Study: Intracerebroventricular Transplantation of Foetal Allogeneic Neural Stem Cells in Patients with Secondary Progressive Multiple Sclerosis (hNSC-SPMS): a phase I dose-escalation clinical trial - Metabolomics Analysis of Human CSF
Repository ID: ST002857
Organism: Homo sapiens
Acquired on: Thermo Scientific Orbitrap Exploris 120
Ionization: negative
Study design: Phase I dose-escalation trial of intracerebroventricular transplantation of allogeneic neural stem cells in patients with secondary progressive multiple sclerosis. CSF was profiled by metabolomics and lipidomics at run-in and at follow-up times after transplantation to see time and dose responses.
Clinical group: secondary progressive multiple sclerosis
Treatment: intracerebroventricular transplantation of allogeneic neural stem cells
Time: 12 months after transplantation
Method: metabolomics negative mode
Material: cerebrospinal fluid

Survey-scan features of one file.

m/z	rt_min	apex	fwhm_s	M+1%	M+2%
377.021	2.27	7.0e5	2	-	-
123.902	2.27	6.4e5	21	-	-
136.863	2.27	5.8e5	2	-	-
302.985	2.27	4.2e5	2	-	-
593.373	2.27	3.8e5	3	-	-
161.914	2.27	3.7e5	5	-	-
420.154	2.27	2.5e5	3	-	-
101.024	2.27	2.3e5	11	-	-
511.080	2.27	2.2e5	2	-	-
230.946	2.27	2.1e5	2	-	-
253.142	2.27	1.0e6	1	-	-
579.412	2.27	1.0e6	1	-	-
343.171	2.27	7.4e5	5	-	-
929.133	2.27	4.7e5	2	-	-
930.133	2.27	4.4e5	2	-	-
340.203	2.28	1.6e5	3	-	-
507.012	2.28	1.3e6	1	45	48
226.987	2.28	8.2e5	1	-	-
479.108	2.28	6.8e5	1	-	-
744.139	2.28	6.1e5	1	60	-
581.050	2.28	2.3e5	1	-	-
366.163	2.28	1.9e5	2	-	-
453.091	2.28	1.1e6	1	-	-
471.080	2.28	9.5e5	1	-	-
743.139	2.28	6.5e5	1	-	-
581.104	2.28	5.4e5	1	-	-
503.069	2.28	4.9e5	1	-	-
493.124	2.28	3.1e5	1	-	-
510.078	2.28	2.0e5	1	-	-
160.936	2.28	1.3e5	2	-	-
505.052	2.29	8.1e5	1	-	-
125.899	2.29	2.3e5	3	-	-
157.123	2.29	2.0e5	2	-	-
253.217	2.29	1.9e5	5	-	-
361.278	2.29	1.8e5	5	-	-
103.004	2.29	1.5e5	4	-	-
403.325	2.29	1.5e5	7	-	-
271.228	2.29	8.6e5	2	-	-
595.101	2.29	8.5e5	1	31	-
419.051	2.29	8.0e5	2	-	-
523.062	2.29	7.5e5	1	32	-
227.022	2.29	5.3e5	1	-	-
242.038	2.29	5.3e5	1	-	-
282.995	2.29	4.7e5	2	-	-
525.201	2.29	3.6e5	7	-	-
166.994	2.29	3.5e5	8	-	-
311.063	2.29	3.2e5	2	-	-
393.105	2.29	3.0e5	1	-	-
471.264	2.29	1.6e5	3	-	-
353.049	2.30	1.3e6	1	-	-
463.095	2.30	1.2e6	1	27	18
357.014	2.30	7.5e5	1	-	-
301.006	2.30	5.8e5	2	-	-
136.863	2.30	5.7e5	11	-	-
619.283	2.30	5.3e5	1	38	-
526.091	2.30	5.1e5	1	-	-
167.020	2.30	4.3e5	2	-	-
74.991	2.30	2.3e5	1	-	-
89.042	2.30	2.2e5	1	-	-
446.242	2.30	2.2e5	7	-	-
367.161	2.30	1.8e5	5	-	-
129.056	2.30	1.4e5	7	-	-
298.156	2.30	1.4e5	3	-	-
127.897	2.30	1.3e5	6	-	-
474.388	2.30	1.2e5	5	-	-
237.150	2.30	1.1e5	3	-	-
356.084	2.30	9.6e5	1	-	-
745.118	2.30	2.4e5	3	-	-
439.183	2.30	2.4e5	1	-	-
902.523	2.30	1.6e5	3	-	-
84.951	2.30	1.0e5	5	-	-
224.803	2.30	9.9e4	5	-	-
163.040	2.30	9.7e4	5	-	-
226.007	2.30	9.0e4	1	-	-
485.020	2.31	1.2e6	2	-	-
593.122	2.31	7.3e5	3	44	-
82.954	2.31	3.5e5	14	-	-
512.039	2.31	2.7e5	4	-	-
368.217	2.31	2.5e5	2	-	-
716.996	2.31	2.1e5	1	-	-
488.018	2.31	1.8e5	1	-	-
586.987	2.31	1.8e5	1	-	-
781.094	2.31	1.6e5	2	-	-
526.203	2.31	1.4e5	3	-	-
955.121	2.31	1.4e5	2	-	-
266.151	2.31	1.4e5	5	-	-
783.093	2.31	1.3e5	2	-	-
309.174	2.31	1.2e5	4	-	-
640.032	2.31	1.1e5	1	-	-
174.887	2.31	9.9e4	4	-	-
463.059	2.31	1.0e6	3	22	20
601.057	2.31	9.1e5	1	-	-
662.056	2.31	6.8e5	1	44	40
730.142	2.31	5.2e5	3	-	-
731.139	2.31	5.1e5	2	42	-
943.184	2.31	3.8e5	5	74	-
391.020	2.31	3.1e5	2	-	-
946.183	2.31	2.4e5	4	-	-
527.253	2.31	1.4e5	6	-	-
713.014	2.31	1.3e5	1	-	-
301.078	2.31	1.2e5	4	-	-
717.124	2.31	8.1e4	2	-	-
134.865	2.32	1.1e6	11	-	-
68.996	2.32	4.1e5	6	-	-
366.168	2.32	1.1e5	5	-	-
119.035	2.32	8.8e4	4	-	-
595.120	2.32	8.5e5	3	45	-
269.212	2.32	4.4e5	2	-	-
377.039	2.32	2.9e5	1	-	-
715.126	2.32	2.3e5	4	-	-
655.069	2.32	1.6e5	1	-	-
391.289	2.32	1.5e5	7	-	-
381.195	2.32	1.4e5	3	-	-
685.170	2.32	9.3e4	2	-	-
820.607	2.32	7.1e4	2	-	-
729.142	2.32	1.2e6	3	-	-
669.121	2.32	7.8e5	3	66	40
705.097	2.32	5.1e5	3	52	56
216.854	2.32	5.0e5	12	-	-
945.183	2.32	4.7e5	4	-	-
281.249	2.32	1.7e5	4	-	-
377.299	2.32	1.7e5	4	-	-
358.993	2.32	1.6e5	4	-	-
535.403	2.32	1.4e5	4	-	-
617.102	2.32	1.4e5	3	-	-
327.094	2.32	1.1e5	1	-	-
535.413	2.32	1.1e5	5	-	-
451.292	2.32	9.5e4	5	-	-
597.082	2.32	8.8e4	2	-	-
227.015	2.32	8.4e4	4	-	-
421.299	2.32	8.3e4	3	-	-
611.402	2.32	7.8e4	1	-	-
110.976	2.32	7.7e4	2	-	-
499.072	2.33	1.3e6	2	-	-
445.085	2.33	8.1e5	2	-	-
501.069	2.33	5.9e5	2	34	-
708.095	2.33	2.4e5	2	43	-
197.155	2.33	2.2e5	2	-	-
947.182	2.33	1.5e5	4	-	-
217.854	2.33	1.3e5	6	-	-
579.070	2.33	1.2e5	2	-	-
121.030	2.33	1.1e5	3	-	-
795.165	2.33	1.0e5	1	-	-
92.928	2.33	9.8e4	3	-	-
367.270	2.33	8.4e4	4	-	-
806.106	2.33	7.5e4	3	-	-
734.115	2.33	7.2e4	2	-	-
159.943	2.33	6.9e4	2	-	-
221.155	2.33	4.4e5	1	-	-
429.301	2.33	3.2e5	1	-	-
897.153	2.33	1.5e5	3	-	-
427.182	2.33	9.8e4	4	-	-
934.127	2.33	7.4e4	1	-	-
515.450	2.34	3.8e5	1	-	-
125.900	2.34	2.6e5	12	-	-
333.138	2.34	1.9e5	2	-	-
732.116	2.34	1.6e5	3	-	-
277.033	2.34	1.3e5	4	-	-
156.912	2.34	1.2e5	4	-	-
93.020	2.34	1.0e5	2	-	-
405.286	2.34	8.3e4	2	-	-
357.247	2.34	8.2e4	2	-	-
366.269	2.34	7.9e5	6	-	-
293.179	2.34	1.4e5	7	-	-
391.126	2.34	1.1e5	3	-	-
126.936	2.34	1.0e5	3	-	-
957.152	2.34	7.9e4	4	-	-
481.302	2.34	7.0e4	1	-	-
160.937	2.34	7.0e4	3	-	-
485.020	2.35	1.3e6	1	27	58
509.064	2.35	9.7e5	1	-	-
333.228	2.35	9.0e5	1	-	-
659.027	2.35	1.7e5	3	-	-
933.128	2.35	1.6e5	4	-	-
660.028	2.35	1.2e5	2	-	-
118.016	2.35	1.1e5	5	-	-
793.168	2.35	7.9e4	2	-	-
793.579	2.35	7.6e4	4	-	-
261.985	2.35	6.7e4	3	-	-
436.041	2.35	9.0e5	1	-	-
413.015	2.35	8.5e5	1	-	-
507.031	2.35	8.0e5	1	32	-
357.013	2.35	5.9e5	1	34	-
377.039	2.35	5.3e5	1	-	-
372.294	2.35	1.1e5	4	-	-
411.234	2.35	8.4e4	2	-	-
819.595	2.35	8.3e4	4	-	-
194.906	2.35	7.4e4	2	-	-
586.532	2.35	6.9e4	3	-	-
265.148	2.36	6.0e5	32	-	-
375.025	2.36	3.6e5	1	-	-
433.317	2.36	3.5e5	1	-	-
536.381	2.36	3.0e5	7	25	-
441.263	2.36	2.5e5	14	-	-
440.069	2.36	1.7e5	2	-	-
589.336	2.36	1.6e5	5	-	-
405.304	2.36	1.5e5	5	-	-
237.044	2.36	1.4e5	1	-	-
355.249	2.36	1.3e5	3	-	-
563.248	2.36	1.2e5	3	-	-
594.375	2.36	1.2e5	4	-	-
397.254	2.36	1.1e5	3	-	-
651.069	2.36	1.0e5	2	-	-
134.047	2.36	8.7e4	4	-	-
702.597	2.36	8.0e4	4	-	-
447.236	2.36	6.8e4	4	-	-
612.386	2.36	6.1e4	3	-	-
389.040	2.36	5.5e5	1	24	-
515.067	2.36	4.0e5	1	34	55
441.066	2.36	2.8e5	2	-	-
491.360	2.36	2.1e5	2	-	-
256.236	2.36	1.5e5	6	-	-
165.019	2.36	1.3e5	2	-	-
653.088	2.36	1.2e5	3	58	-
515.450	2.37	6.9e5	1	39	-
803.160	2.37	2.0e5	2	-	-
392.317	2.37	1.8e5	6	-	-
343.171	2.37	7.9e5	6	-	-
559.039	2.37	6.4e5	1	43	57
806.135	2.37	4.9e5	2	70	52
586.058	2.37	3.4e5	1	-	-
669.175	2.37	2.6e5	2	-	-
297.244	2.37	2.3e5	3	-	-
804.161	2.37	1.8e5	2	-	-
789.144	2.37	1.5e5	2	-	-
342.173	2.37	1.4e5	3	-	-
822.116	2.37	1.1e5	2	77	-
379.244	2.37	7.5e4	3	-	-
464.114	2.37	7.1e4	1	-	-
647.127	2.37	5.1e5	3	-	-
493.033	2.37	1.6e5	1	-	-
445.113	2.37	1.5e5	3	-	-
468.989	2.37	1.2e5	1	-	-
199.170	2.37	1.1e5	2	-	-
169.834	2.37	1.1e5	4	-	-
881.083	2.37	1.1e5	1	-	-
583.029	2.37	9.3e4	2	-	-
160.937	2.37	9.3e4	1	-	-
635.037	2.38	8.4e5	1	49	54
599.060	2.38	7.1e5	1	47	32
512.362	2.38	1.9e5	3	-	-
419.302	2.38	4.4e5	2	-	-
313.042	2.38	1.3e5	3	-	-
673.150	2.38	1.2e5	2	-	-
655.159	2.38	8.9e4	2	-	-
112.999	2.38	8.1e4	2	-	-
409.273	2.39	1.2e6	2	26	37
519.104	2.39	9.8e5	3	42	32
645.130	2.39	6.3e5	4	64	-
300.026	2.39	5.8e5	3	-	-
167.020	2.39	2.6e5	2	-	-
649.089	2.39	2.6e5	1	-	-
211.046	2.39	1.3e6	1	-	-
169.034	2.39	1.1e6	1	-	-
359.047	2.39	8.9e5	2	-	-
247.044	2.39	8.9e5	1	-	-
595.102	2.39	7.6e5	2	55	36
282.995	2.39	4.6e5	2	-	-
93.001	2.39	3.2e5	1	-	-
87.009	2.39	2.6e5	9	-	-
66.010	2.39	1.9e5	2	-	-
497.093	2.39	1.8e5	2	-	-
171.103	2.39	1.7e5	2	-	-
115.004	2.39	1.7e5	1	-	-
74.991	2.40	1.2e6	1	-	-
525.041	2.40	2.5e5	3	-	-
94.981	2.40	2.4e5	5	-	-
821.116	2.40	2.1e5	7	-	-
114.949	2.40	1.9e5	2	-	-
534.354	2.40	1.8e5	5	-	-
283.228	2.40	1.4e5	3	-	-
432.305	2.40	4.2e5	5	-	-
135.971	2.40	2.5e5	5	-	-
150.989	2.40	2.3e5	2	-	-
201.957	2.40	2.0e5	3	-	-
597.082	2.40	1.5e5	4	-	-
389.292	2.41	4.6e5	4	-	-
523.117	2.41	1.3e6	1	-	-
503.065	2.41	1.3e6	2	-	-
302.005	2.41	9.2e5	1	-	-
445.085	2.41	7.8e5	1	-	-
433.066	2.41	1.3e6	1	30	-
92.025	2.41	1.8e5	3	-	-
453.037	2.42	6.7e5	2	-	-
467.054	2.42	4.7e5	1	-	-
306.961	2.42	3.8e5	2	-	-
716.996	2.42	3.1e5	2	-	-
581.104	2.42	1.3e6	1	40	28
539.093	2.42	1.3e6	1	44	-
531.046	2.42	6.7e5	1	-	-
662.056	2.42	6.2e5	2	61	-
305.964	2.42	6.2e5	1	-	-
232.925	2.42	5.3e5	1	-	-
495.049	2.42	5.2e5	2	-	-
727.179	2.42	2.3e5	2	-	-
606.084	2.42	2.2e5	2	-	-
74.990	2.42	1.6e5	3	-	-
92.022	2.43	1.1e6	2	-	-
822.116	2.43	1.7e5	2	-	-
317.072	2.43	7.1e5	3	-	-
211.046	2.43	5.6e5	2	-	-
655.068	2.43	5.4e5	2	-	-
533.352	2.43	4.5e5	5	-	-
299.099	2.43	4.3e5	3	-	-
243.053	2.43	4.1e5	2	-	-
469.283	2.43	4.0e5	5	-	-
611.383	2.43	3.2e5	5	-	-
467.232	2.43	2.8e5	3	-	-
701.594	2.43	2.6e5	1	-	-
788.051	2.43	2.6e5	1	-	-
617.482	2.43	2.0e5	3	-	-
173.025	2.43	2.0e5	2	-	-
673.080	2.43	1.6e5	3	-	-
391.289	2.43	1.5e5	2	-	-
505.051	2.44	7.7e5	4	38	-
150.013	2.44	6.8e5	3	-	-
783.093	2.44	3.6e5	3	-	-
275.054	2.44	3.2e5	2	-	-
661.025	2.44	2.8e5	2	-	-
408.269	2.44	2.5e5	3	-	-
611.329	2.44	1.7e5	3	-	-
160.937	2.44	1.6e5	4	-	-
745.118	2.44	1.0e6	2	54	48
80.917	2.44	5.3e5	26	-	-
301.023	2.44	4.8e5	2	-	-
465.307	2.44	4.8e5	2	-	-
781.095	2.44	4.4e5	2	-	-
93.001	2.44	4.2e5	2	-	-
734.064	2.44	2.5e5	5	-	-
321.063	2.44	1.7e5	4	-	-
594.376	2.44	1.4e5	2	-	-
954.123	2.44	1.3e5	2	-	-
728.176	2.44	1.3e5	3	-	-
277.051	2.44	1.2e5	4	-	-
657.030	2.45	1.0e6	1	-	-
581.104	2.45	7.6e5	1	-	-
241.039	2.45	6.7e5	2	-	-
300.026	2.45	6.3e5	2	-	-
726.178	2.45	3.1e5	3	-	-
773.204	2.45	1.9e5	3	-	-
469.292	2.45	1.8e5	12	-	-
445.354	2.45	1.2e6	2	32	-
573.091	2.45	1.1e6	3	39	45
421.309	2.45	6.5e5	2	-	-
317.079	2.45	2.9e5	4	-	-
431.338	2.45	2.3e5	2	-	-
309.174	2.45	1.8e5	3	-	-
507.085	2.45	1.7e5	3	-	-
114.949	2.45	1.5e5	4	-	-
277.184	2.45	1.2e5	6	-	-
523.062	2.46	1.1e6	1	42	21
523.116	2.46	8.7e5	1	36	-
732.067	2.46	8.2e5	5	58	-
445.085	2.46	7.8e5	1	-	-
503.066	2.46	6.2e5	1	-	-
509.101	2.46	6.1e5	1	35	-
302.005	2.46	5.8e5	1	-	-
228.966	2.46	5.2e5	1	-	-
561.036	2.46	5.0e5	3	-	-
597.081	2.46	4.0e5	2	44	-
782.096	2.46	3.6e5	2	-	-
303.003	2.46	3.3e5	2	-	-
520.394	2.46	1.3e5	1	-	-
673.097	2.46	1.3e5	1	-	-
407.257	2.46	1.0e6	1	16	36
586.058	2.46	1.8e5	5	-	-
672.099	2.46	1.7e5	2	-	-
417.286	2.46	3.7e5	1	-	-
507.049	2.46	1.4e5	3	-	-
820.138	2.46	1.3e5	3	-	-
613.076	2.46	1.2e5	1	-	-
215.033	2.46	1.1e5	3	-	-
529.466	2.47	1.0e6	1	30	-
731.067	2.47	9.3e5	6	-	-
673.563	2.47	3.7e5	1	-	-
857.093	2.47	3.5e5	6	84	89
607.443	2.47	3.4e5	1	-	-
125.900	2.47	2.0e5	6	-	-
281.174	2.47	1.6e5	1	-	-
351.052	2.47	1.1e5	5	-	-
299.259	2.47	5.7e5	2	22	-
135.971	2.47	1.9e5	7	-	-
861.090	2.47	1.2e5	2	-	-
179.056	2.47	1.2e5	1	-	-
943.184	2.47	1.1e5	5	72	-
160.937	2.48	1.1e5	1	-	-
341.197	2.48	6.9e4	3	-	-
171.139	2.48	9.3e4	5	-	-
114.020	2.48	9.2e4	5	-	-
279.164	2.48	7.2e4	5	-	-
427.067	2.49	7.2e5	2	14	-
317.055	2.49	5.4e5	1	-	-
316.057	2.49	4.3e5	1	-	-
659.027	2.49	4.0e5	2	47	44
785.053	2.49	2.7e5	1	54	88
775.202	2.49	2.0e5	2	-	-
163.040	2.49	1.2e5	6	-	-
857.518	2.49	1.1e5	2	-	-
551.362	2.49	9.6e4	2	-	-
600.061	2.49	8.6e4	1	-	-
